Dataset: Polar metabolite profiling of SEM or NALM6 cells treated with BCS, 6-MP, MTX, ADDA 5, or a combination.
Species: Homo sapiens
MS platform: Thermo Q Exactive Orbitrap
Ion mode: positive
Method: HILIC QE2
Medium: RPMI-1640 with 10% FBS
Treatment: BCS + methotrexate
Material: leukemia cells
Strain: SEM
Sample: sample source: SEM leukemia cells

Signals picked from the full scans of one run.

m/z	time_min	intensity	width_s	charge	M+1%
158.076	6.35	1.2e5	9	-	-
302.067	6.35	1.1e5	17	-	-
408.113	6.35	9.9e4	51	-	-
273.108	6.37	2.8e5	35	-	-
255.097	6.37	2.6e5	57	-	-
210.061	6.37	2.6e5	23	-	-
557.117	6.37	2.6e5	32	-	-
391.134	6.37	1.6e5	28	-	-
117.102	6.37	1.3e5	79	-	-
120.061	6.40	1.4e5	31	-	-
103.052	6.40	1.3e5	28	-	-
131.034	6.42	2.1e5	32	-	-
438.123	6.45	6.3e5	26	1	19
320.069	6.45	2.6e5	39	-	-
167.034	6.45	1.9e5	25	-	-
229.199	6.45	1.3e5	83	-	-
336.326	6.45	1.0e5	39	-	-
317.097	6.47	7.5e5	39	-	-
233.077	6.47	6.3e5	45	-	-
74.060	6.47	4.9e5	31	-	-
314.086	6.47	1.4e5	22	-	-
386.072	6.47	1.4e5	77	-	-
230.102	6.47	1.3e5	19	-	-
161.096	6.47	1.1e5	74	-	-
123.055	6.49	1.2e6	19	-	-
189.087	6.49	9.4e5	23	1	9
111.055	6.49	7.6e5	17	-	-
138.055	6.49	4.3e5	47	-	-
197.045	6.49	2.5e5	26	-	-
214.082	6.49	1.6e5	20	-	-
101.071	6.49	1.3e5	87	-	-
196.072	6.49	1.2e5	15	-	-
102.059	6.49	1.1e5	16	-	-
142.063	6.49	1.1e5	7	-	-
327.008	6.49	1.0e5	17	-	-
460.042	6.52	9.4e5	45	1	20
119.082	6.52	8.1e5	35	-	-
198.185	6.52	1.6e5	89	-	-
139.039	6.52	1.1e5	25	-	-
476.015	6.52	1.0e5	36	-	-
